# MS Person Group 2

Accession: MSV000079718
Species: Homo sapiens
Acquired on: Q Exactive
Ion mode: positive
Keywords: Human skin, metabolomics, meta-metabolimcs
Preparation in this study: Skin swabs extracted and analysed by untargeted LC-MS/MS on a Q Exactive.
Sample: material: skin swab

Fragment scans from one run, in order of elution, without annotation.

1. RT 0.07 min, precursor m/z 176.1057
135.0793 Th, 100
176.1057 Th, 70
134.0712 Th, 44
82.0531 Th, 33
88.0228 Th, 19
95.0617 Th, 18
108.0696 Th, 17
94.0536 Th, 14
87.0452 Th, 11
83.0615 Th, 10
86.0248 Th, 6
136.0645 Th, 5
161.0830 Th, 5
93.0460 Th, 5
150.0566 Th, 5
107.0501 Th, 5
147.0817 Th, 4
159.0827 Th, 4

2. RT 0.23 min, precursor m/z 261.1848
261.1847 Th, 100
149.0235 Th, 23
205.1257 Th, 10
150.0284 Th, 3
116.0542 Th, 3
131.0494 Th, 2
163.1131 Th, 2
227.2775 Th, 2
121.0650 Th, 2
145.1026 Th, 2
101.8989 Th, 1

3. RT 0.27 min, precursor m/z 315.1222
149.0597 Th, 100
105.0351 Th, 15
150.0632 Th, 11

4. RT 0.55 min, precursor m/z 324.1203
192.0768 Th, 100
193.0804 Th, 12
100.1125 Th, 6
150.0663 Th, 5

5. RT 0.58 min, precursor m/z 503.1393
503.1363 Th, 100
341.0839 Th, 68
342.0934 Th, 11
177.0184 Th, 10
120.0826 Th, 10
166.0885 Th, 9
178.0256 Th, 9
340.0829 Th, 7
341.0461 Th, 4
168.0677 Th, 3
185.0443 Th, 3
338.1317 Th, 3

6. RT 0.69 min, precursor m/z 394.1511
230.0472 Th, 100
260.0581 Th, 86
264.0896 Th, 38
278.0680 Th, 36
207.0346 Th, 34
319.0830 Th, 32
172.0055 Th, 21
242.0508 Th, 20
231.0542 Th, 16
202.0554 Th, 15
219.0580 Th, 15
261.0653 Th, 14
120.0823 Th, 14
191.0621 Th, 13
148.9908 Th, 12
190.0185 Th, 11
130.9794 Th, 8
148.0068 Th, 7
265.0933 Th, 7
263.0841 Th, 6
212.0390 Th, 6
150.0281 Th, 6
76.0768 Th, 5
289.0761 Th, 5
206.1427 Th, 5
123.0447 Th, 4
166.0880 Th, 4

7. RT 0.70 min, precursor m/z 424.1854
290.0908 Th, 100
262.0960 Th, 67
303.1114 Th, 58
244.0857 Th, 34
214.0748 Th, 29
273.1008 Th, 26
191.0589 Th, 21
160.0282 Th, 19
378.1793 Th, 16
219.0538 Th, 12
232.0856 Th, 11
291.1000 Th, 10
304.1156 Th, 10
321.1218 Th, 9
263.1030 Th, 8
233.0693 Th, 8
142.0194 Th, 7
308.1072 Th, 6
178.0413 Th, 6
276.1159 Th, 5
290.0604 Th, 5
209.0728 Th, 5
262.0712 Th, 4

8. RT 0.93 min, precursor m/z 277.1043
259.1146 Th, 100
149.0254 Th, 92
136.0776 Th, 40
86.0979 Th, 39
116.0722 Th, 34
109.0661 Th, 32
195.1028 Th, 28
217.0990 Th, 20
99.0453 Th, 19
83.0502 Th, 19
174.1044 Th, 19
243.1247 Th, 18
132.1029 Th, 17
235.1713 Th, 17
110.0725 Th, 16
87.0452 Th, 16
107.0866 Th, 16
165.0927 Th, 16
219.0584 Th, 15
120.0822 Th, 15
95.0502 Th, 15
236.1525 Th, 14
81.0712 Th, 14
97.0294 Th, 13
97.0662 Th, 13
95.0869 Th, 12
133.1026 Th, 12
207.1037 Th, 12
167.0717 Th, 11
251.0837 Th, 11
86.0612 Th, 11
179.1086 Th, 10
260.1217 Th, 10
241.1087 Th, 10
187.0981 Th, 10
101.0610 Th, 10

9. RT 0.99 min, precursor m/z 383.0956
383.0948 Th, 100
185.0421 Th, 19
221.0424 Th, 14
252.0765 Th, 9
225.0408 Th, 8
184.0760 Th, 7
120.0822 Th, 6
183.1014 Th, 6
217.0769 Th, 4
125.0972 Th, 3
85.0294 Th, 3
103.0403 Th, 3
151.0763 Th, 3
223.0419 Th, 2
143.1079 Th, 2
107.0866 Th, 2
141.0920 Th, 2
206.0811 Th, 2
342.1598 Th, 2
376.2652 Th, 2
99.0450 Th, 1
104.1081 Th, 1

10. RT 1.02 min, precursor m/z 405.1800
245.0696 Th, 100
217.0747 Th, 54
199.0641 Th, 35
227.0589 Th, 16
246.0727 Th, 14
263.0801 Th, 13
359.1740 Th, 10
341.1633 Th, 8
235.0852 Th, 7
218.0782 Th, 7

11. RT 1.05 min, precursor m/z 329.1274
217.0745 Th, 100
205.0383 Th, 71
187.0276 Th, 69
199.0638 Th, 55
311.1214 Th, 51
329.1262 Th, 50
313.1313 Th, 29
125.0960 Th, 22
235.0893 Th, 12
205.0845 Th, 11
169.0195 Th, 10
143.1087 Th, 9
107.0868 Th, 8
312.1239 Th, 7
295.1259 Th, 7
86.0976 Th, 7
114.0926 Th, 7
151.0404 Th, 7
161.0501 Th, 6
215.0388 Th, 4

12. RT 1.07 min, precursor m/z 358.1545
245.0695 Th, 100
217.0746 Th, 73
199.0640 Th, 49
227.0590 Th, 15
263.0801 Th, 14
246.0726 Th, 12
235.0854 Th, 7
218.0780 Th, 7
341.1696 Th, 6
260.1126 Th, 6
200.0673 Th, 6
85.0289 Th, 6
323.1517 Th, 5

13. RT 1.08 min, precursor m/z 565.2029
188.0705 Th, 100
205.0970 Th, 30
146.0600 Th, 21
189.0739 Th, 15

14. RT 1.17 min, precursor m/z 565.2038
188.0706 Th, 100
205.0971 Th, 32
146.0601 Th, 19
189.0740 Th, 14
206.1008 Th, 5

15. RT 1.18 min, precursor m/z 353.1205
353.1203 Th, 100
114.0925 Th, 3
120.0820 Th, 2
259.0532 Th, 2
191.0711 Th, 2
143.1198 Th, 2
163.0403 Th, 2
230.1442 Th, 2
184.0751 Th, 2
99.0453 Th, 2
165.0565 Th, 2
85.0661 Th, 2
99.0815 Th, 1
182.0821 Th, 1

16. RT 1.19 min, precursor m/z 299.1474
299.1460 Th, 100
114.0916 Th, 21
239.1254 Th, 20
241.1049 Th, 7
281.1422 Th, 6
198.1520 Th, 5
89.0612 Th, 4
87.0457 Th, 4
178.0946 Th, 4
151.0404 Th, 3
86.0977 Th, 3
95.0504 Th, 3
99.0450 Th, 3
199.0959 Th, 2
125.0609 Th, 2
107.0869 Th, 2
115.0959 Th, 2
85.0294 Th, 2
133.0873 Th, 2
116.0718 Th, 2
109.0658 Th, 2
282.1446 Th, 2
139.0405 Th, 2
139.0514 Th, 2
93.0710 Th, 2
253.1304 Th, 2
177.0913 Th, 2
103.0402 Th, 2
141.1039 Th, 2
97.0662 Th, 1
123.0817 Th, 1
151.0769 Th, 1
127.0768 Th, 1
240.1307 Th, 1
81.0711 Th, 1
95.0867 Th, 1

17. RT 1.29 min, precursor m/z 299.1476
299.1463 Th, 100
239.1255 Th, 13
281.1414 Th, 9
198.1521 Th, 7
87.0455 Th, 5
89.0611 Th, 4
95.0507 Th, 4
99.0456 Th, 4
114.0928 Th, 3
123.0819 Th, 3
165.0927 Th, 3
251.1289 Th, 3
229.1571 Th, 2
177.0910 Th, 2
139.0405 Th, 2
133.0873 Th, 2
151.0410 Th, 2
118.0874 Th, 2
231.0541 Th, 2
283.1782 Th, 2
141.0928 Th, 2
241.1085 Th, 2
167.0715 Th, 1
109.0661 Th, 1
97.0661 Th, 1
116.0715 Th, 1
141.1037 Th, 1
121.0662 Th, 1
81.0711 Th, 1
107.0505 Th, 1
171.9840 Th, 1
186.0001 Th, 1
178.0926 Th, 1
95.0866 Th, 1
239.0912 Th, 1
193.0880 Th, 1

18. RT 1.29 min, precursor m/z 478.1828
159.0764 Th, 100
176.1030 Th, 80
303.0858 Th, 14
113.0725 Th, 13
151.0411 Th, 10
160.0816 Th, 8

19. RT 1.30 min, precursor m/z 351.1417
351.1405 Th, 100
143.1198 Th, 23
120.0824 Th, 12
171.1155 Th, 9
127.0403 Th, 8
307.1092 Th, 7
136.0774 Th, 5
182.0833 Th, 5
263.0826 Th, 4
123.0819 Th, 3
139.9999 Th, 3
103.0400 Th, 3
331.9976 Th, 2
308.1109 Th, 2
97.0299 Th, 2
123.0454 Th, 2
98.9711 Th, 2

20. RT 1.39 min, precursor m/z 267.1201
245.0105 Th, 100
209.0817 Th, 67
209.0604 Th, 53
199.0311 Th, 47
99.0447 Th, 46
109.0664 Th, 37
207.1030 Th, 32
209.0148 Th, 30
95.0506 Th, 27
123.0458 Th, 27
139.0521 Th, 26
227.0261 Th, 25
101.0614 Th, 24
125.0614 Th, 23
136.0638 Th, 23
81.0712 Th, 23
216.8939 Th, 21
191.1089 Th, 20
95.0864 Th, 20
137.0607 Th, 19
251.1293 Th, 18
97.0659 Th, 17
249.1117 Th, 15
89.0609 Th, 13
85.0662 Th, 13
161.0973 Th, 13
173.0987 Th, 13
139.0766 Th, 12
83.0505 Th, 12
149.0975 Th, 12
167.0720 Th, 12
113.9653 Th, 12
93.0712 Th, 12
181.0189 Th, 12
227.0042 Th, 11
191.0723 Th, 11

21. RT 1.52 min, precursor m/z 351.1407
351.1398 Th, 100
166.0884 Th, 11
307.1111 Th, 10
263.0842 Th, 9
220.1115 Th, 8
143.1196 Th, 4
120.0820 Th, 3
163.0292 Th, 3
139.0400 Th, 3
171.1156 Th, 3
219.0559 Th, 3
230.1427 Th, 3
223.1114 Th, 3
81.0710 Th, 3
99.0455 Th, 2
136.0774 Th, 2
123.0816 Th, 2
93.0711 Th, 2
207.0554 Th, 2
123.0455 Th, 2
95.0868 Th, 2
85.0296 Th, 2
187.0748 Th, 2
165.0928 Th, 2
108.8497 Th, 2
109.0659 Th, 2
165.8059 Th, 2
95.0505 Th, 1

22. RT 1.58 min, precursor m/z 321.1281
303.1415 Th, 100
304.1508 Th, 16
257.0737 Th, 11
87.0455 Th, 9
280.1800 Th, 9
99.0454 Th, 8
181.0521 Th, 8
123.0821 Th, 7
139.0403 Th, 6
277.0989 Th, 5
305.1390 Th, 5

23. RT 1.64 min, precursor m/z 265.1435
175.0755 Th, 100
135.0805 Th, 90
247.1327 Th, 69
203.1066 Th, 67
187.1118 Th, 64
175.1117 Th, 60
119.0859 Th, 55
201.1275 Th, 54
161.0961 Th, 53
159.0806 Th, 50
165.0909 Th, 48
159.1169 Th, 48
147.0805 Th, 44
95.0496 Th, 42
229.1225 Th, 42
121.0651 Th, 41
109.0652 Th, 39
105.0703 Th, 37
111.0444 Th, 35
217.1221 Th, 34
145.1012 Th, 33
211.1117 Th, 31
131.0858 Th, 31
173.0962 Th, 31
173.1325 Th, 30
93.0704 Th, 28
123.0806 Th, 28
157.1012 Th, 27
193.0861 Th, 26
113.0601 Th, 25
199.1118 Th, 23
137.0963 Th, 22
139.0406 Th, 22
107.0859 Th, 22
95.0861 Th, 21
189.1275 Th, 21

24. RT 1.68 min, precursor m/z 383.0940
383.0944 Th, 100
183.1151 Th, 7
344.0036 Th, 7
215.0351 Th, 7
139.0407 Th, 7
233.0456 Th, 6
171.1043 Th, 5
246.9972 Th, 5
89.0613 Th, 5
85.0298 Th, 4
153.0928 Th, 4
252.1366 Th, 4
249.0780 Th, 3
97.0294 Th, 3
123.0452 Th, 2
231.0794 Th, 2
138.0561 Th, 2
323.1508 Th, 2
127.0401 Th, 2
187.1352 Th, 2
223.9799 Th, 2
95.0501 Th, 2
252.1123 Th, 2
203.0726 Th, 2
103.0403 Th, 2
177.0575 Th, 2
153.0556 Th, 2
81.0712 Th, 2
137.0611 Th, 2
125.0980 Th, 2
365.1628 Th, 2
125.0615 Th, 2
365.2040 Th, 2
181.0528 Th, 2
151.0405 Th, 1
282.0699 Th, 1

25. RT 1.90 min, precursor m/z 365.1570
185.0810 Th, 100
324.2073 Th, 42
259.0651 Th, 36
153.0549 Th, 28
347.1674 Th, 25
87.0455 Th, 23
167.0725 Th, 23
168.0756 Th, 21
86.0980 Th, 20
333.1505 Th, 18
99.0455 Th, 17
97.0298 Th, 16
109.0661 Th, 16
268.0742 Th, 15
157.1353 Th, 14
120.0819 Th, 11
306.1629 Th, 10
229.0754 Th, 8
153.0919 Th, 8
193.0520 Th, 8
125.0614 Th, 7
93.0710 Th, 7
95.0501 Th, 7
195.1032 Th, 7
89.0607 Th, 7
97.0659 Th, 7
185.1307 Th, 6
223.0565 Th, 6
115.0399 Th, 6
281.1529 Th, 6
123.0817 Th, 6
282.0894 Th, 6
86.0611 Th, 6
151.0763 Th, 6
127.0407 Th, 5
123.0452 Th, 5

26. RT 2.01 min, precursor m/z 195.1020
195.1042 Th, 100
107.0495 Th, 69
135.0805 Th, 66
151.0389 Th, 66
95.0497 Th, 60
137.0961 Th, 56
151.0753 Th, 54
179.0703 Th, 50
109.0651 Th, 49
93.0704 Th, 43
99.0445 Th, 43
163.0753 Th, 43
107.0859 Th, 41
167.0704 Th, 41
119.0858 Th, 39
137.0599 Th, 39
149.0961 Th, 36
125.0600 Th, 35
179.1092 Th, 34
95.0860 Th, 30
123.0807 Th, 29
133.1029 Th, 26
91.0548 Th, 26
105.0704 Th, 26
81.0705 Th, 25
135.0442 Th, 24
153.0932 Th, 24
109.1015 Th, 24
147.0460 Th, 23
177.0910 Th, 23
89.0602 Th, 23
151.1116 Th, 20
131.0857 Th, 20
139.0756 Th, 17
138.0662 Th, 17
97.0652 Th, 17

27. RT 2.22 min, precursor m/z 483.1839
483.1837 Th, 100
137.0598 Th, 3
184.0732 Th, 2
215.1394 Th, 2
138.0632 Th, 1
303.0867 Th, 1
123.0445 Th, 1
351.1458 Th, 1
250.0819 Th, 1
316.1317 Th, 1
153.0562 Th, 1

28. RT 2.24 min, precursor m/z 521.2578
521.2569 Th, 100
211.0965 Th, 77
212.0999 Th, 6

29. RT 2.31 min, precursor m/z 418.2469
147.0472 Th, 100
330.1096 Th, 81
95.0164 Th, 74
145.0679 Th, 61
315.0859 Th, 48
167.0702 Th, 44
189.0941 Th, 29
205.0859 Th, 29
217.0858 Th, 26
173.0597 Th, 21
77.0060 Th, 21
191.0733 Th, 16
365.1987 Th, 15
331.1137 Th, 15
383.1489 Th, 15
235.0983 Th, 14
165.0577 Th, 11
247.0965 Th, 11
121.0318 Th, 10
343.1177 Th, 9
351.1226 Th, 9
148.0495 Th, 8
107.0495 Th, 7
316.0897 Th, 7
146.0701 Th, 6
159.0804 Th, 6
323.1268 Th, 6
187.0756 Th, 5
291.1012 Th, 5
366.2017 Th, 5
89.0602 Th, 5
401.1592 Th, 5
190.0961 Th, 4
190.0626 Th, 4
219.1020 Th, 4
233.1191 Th, 4

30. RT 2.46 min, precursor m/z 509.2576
509.2570 Th, 100
295.1328 Th, 14
277.1223 Th, 11
253.0895 Th, 7
151.0390 Th, 5
313.1428 Th, 4
237.0909 Th, 4
211.0754 Th, 4
493.2439 Th, 3
259.1117 Th, 2
181.0495 Th, 2
449.2348 Th, 2
235.0753 Th, 2
253.1257 Th, 2
249.0904 Th, 2
296.1352 Th, 2
278.1255 Th, 2
450.2379 Th, 1
199.0753 Th, 1
147.0466 Th, 1
254.0900 Th, 1
251.1098 Th, 1
225.0910 Th, 1
329.1014 Th, 1
85.0291 Th, 1
330.1104 Th, 1
267.1417 Th, 1
167.0721 Th, 1
249.1307 Th, 1
248.0868 Th, 1
137.0613 Th, 1
149.0458 Th, 1
314.1527 Th, 1
97.0141 Th, 1
238.0993 Th, 1
295.0851 Th, 1

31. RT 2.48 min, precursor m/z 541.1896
181.0496 Th, 100
219.1015 Th, 21
182.0529 Th, 11
220.1049 Th, 6
289.1069 Th, 5
209.0806 Th, 4

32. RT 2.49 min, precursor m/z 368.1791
236.1393 Th, 100
218.1288 Th, 44
237.1425 Th, 16
219.1321 Th, 6
148.0506 Th, 6
351.2150 Th, 4

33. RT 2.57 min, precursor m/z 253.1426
253.1411 Th, 100
217.1223 Th, 28
121.0650 Th, 20
235.1327 Th, 19
109.0651 Th, 16
99.0445 Th, 11
175.1118 Th, 10
189.1275 Th, 10
93.0704 Th, 10
81.0705 Th, 9
107.0859 Th, 9
199.1118 Th, 9
209.1170 Th, 9
207.0996 Th, 9
147.1168 Th, 8
95.0860 Th, 8
95.0496 Th, 8
97.0653 Th, 8
125.0599 Th, 8
213.0911 Th, 8
135.0804 Th, 7
111.0808 Th, 7
127.0755 Th, 7
151.0390 Th, 7
123.0806 Th, 7
193.1221 Th, 7
207.1379 Th, 6
105.0702 Th, 6
181.0883 Th, 6
171.1167 Th, 6
177.0912 Th, 6
133.1013 Th, 6
123.0442 Th, 6
218.1256 Th, 6
157.1012 Th, 6
119.0858 Th, 5

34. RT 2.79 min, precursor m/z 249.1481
249.1509 Th, 100
191.1059 Th, 35
123.0806 Th, 32
159.0805 Th, 31
189.1275 Th, 30
231.1376 Th, 29
109.0652 Th, 28
107.0859 Th, 26
149.0982 Th, 26
99.0445 Th, 26
125.0963 Th, 26
131.0857 Th, 25
133.1013 Th, 25
187.0756 Th, 24
145.1013 Th, 23
93.0704 Th, 23
135.0805 Th, 23
233.1535 Th, 21
189.0913 Th, 20
163.1117 Th, 19
119.0857 Th, 19
105.0703 Th, 19
85.0654 Th, 19
111.0809 Th, 19
161.0960 Th, 19
95.0496 Th, 19
173.0987 Th, 18
121.0650 Th, 18
81.0705 Th, 18
95.0860 Th, 17
175.1119 Th, 16
169.1225 Th, 16
147.1168 Th, 16
171.1166 Th, 16
231.1024 Th, 15
151.1118 Th, 15

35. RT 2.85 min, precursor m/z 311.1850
151.0391 Th, 100
311.1826 Th, 97
209.1173 Th, 52
125.0599 Th, 42
125.0963 Th, 28
99.0445 Th, 27
107.0859 Th, 25
123.0807 Th, 23
95.0860 Th, 23
109.0652 Th, 22
293.1740 Th, 20
93.0704 Th, 19
121.1014 Th, 19
155.1067 Th, 19
109.1016 Th, 19
153.0910 Th, 15
133.1013 Th, 15
95.0496 Th, 15
163.1118 Th, 15
127.0756 Th, 14
81.0705 Th, 14
127.1120 Th, 14
119.0858 Th, 13
149.0962 Th, 13
135.0806 Th, 13
97.0653 Th, 13
275.1641 Th, 12
111.0807 Th, 12
145.1012 Th, 12
99.0809 Th, 11
137.0962 Th, 11
85.0654 Th, 11
105.0704 Th, 11
191.1069 Th, 11
233.1536 Th, 10
159.1170 Th, 10

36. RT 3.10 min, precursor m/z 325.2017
99.0445 Th, 100
123.0806 Th, 63
125.0963 Th, 61
109.0651 Th, 59
107.0859 Th, 54
325.2043 Th, 53
127.0756 Th, 42
289.1843 Th, 41
137.0598 Th, 41
95.0860 Th, 41
93.0704 Th, 41
149.0961 Th, 38
307.1900 Th, 37
205.1225 Th, 37
95.0497 Th, 37
135.0805 Th, 37
163.0755 Th, 35
119.0858 Th, 34
81.0705 Th, 34
153.0911 Th, 34
97.0653 Th, 33
145.1012 Th, 33
133.1011 Th, 33
121.1014 Th, 33
163.1118 Th, 32
111.0807 Th, 31
223.1326 Th, 31
85.0654 Th, 31
137.0961 Th, 30
109.1015 Th, 29
183.1018 Th, 29
151.1118 Th, 28
161.0959 Th, 28
165.0910 Th, 27
105.0703 Th, 25
83.0497 Th, 25

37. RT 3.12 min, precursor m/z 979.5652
979.5655 Th, 100
81.0348 Th, 1

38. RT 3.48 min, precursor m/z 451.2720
451.2693 Th, 100
89.0602 Th, 6
335.1886 Th, 6
393.2255 Th, 6
125.0978 Th, 6
137.0598 Th, 5
433.2604 Th, 5
99.0444 Th, 5
109.0651 Th, 4
103.0757 Th, 4
93.0703 Th, 4
107.0859 Th, 4
133.0861 Th, 4
95.0496 Th, 4
123.0821 Th, 4
135.0805 Th, 4
95.0860 Th, 4
111.0808 Th, 3
133.1013 Th, 3
127.0756 Th, 3
165.0910 Th, 3
149.0960 Th, 3
183.1022 Th, 3
81.0704 Th, 3
145.1011 Th, 3
251.1254 Th, 3
167.0699 Th, 2
123.0437 Th, 2
139.0753 Th, 2
153.0910 Th, 2
167.1074 Th, 2
121.1014 Th, 2
109.1016 Th, 2
121.0665 Th, 2
97.0652 Th, 2
105.0704 Th, 2

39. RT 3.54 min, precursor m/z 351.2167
351.2144 Th, 100
293.1743 Th, 27
209.1169 Th, 16
183.1017 Th, 14
333.2051 Th, 13
99.0445 Th, 12
123.0806 Th, 11
167.1067 Th, 10
93.0704 Th, 10
149.0962 Th, 10
107.0859 Th, 10
165.0910 Th, 9
95.0870 Th, 8
121.1014 Th, 8
125.0962 Th, 8
251.1295 Th, 8
109.0652 Th, 8
195.1016 Th, 8
315.1949 Th, 8
125.0598 Th, 7
135.0804 Th, 7
147.1168 Th, 7
109.1015 Th, 7
133.1012 Th, 7
119.0858 Th, 7
111.0808 Th, 7
137.0961 Th, 6
99.0808 Th, 6
189.1273 Th, 6
153.0909 Th, 6
139.0752 Th, 6
81.0705 Th, 6
275.1641 Th, 6
105.0703 Th, 6
163.1117 Th, 6
101.0602 Th, 6

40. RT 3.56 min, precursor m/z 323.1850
323.1889 Th, 100
99.0445 Th, 96
123.0807 Th, 72
107.0859 Th, 70
95.0860 Th, 67
109.0664 Th, 65
135.0805 Th, 64
93.0704 Th, 63
125.0978 Th, 57
95.0496 Th, 57
81.0705 Th, 52
153.0932 Th, 50
137.0962 Th, 49
149.0982 Th, 48
119.0872 Th, 46
121.0650 Th, 46
176.0835 Th, 45
127.1120 Th, 44
111.0807 Th, 43
289.1844 Th, 43
97.0663 Th, 43
133.1030 Th, 43
151.1119 Th, 42
99.0809 Th, 42
105.0703 Th, 42
145.1014 Th, 40
121.1014 Th, 40
155.1066 Th, 39
109.1015 Th, 37
161.0961 Th, 37
305.1794 Th, 36
175.0753 Th, 36
85.0654 Th, 34
83.0498 Th, 34
165.0909 Th, 34
91.0547 Th, 33
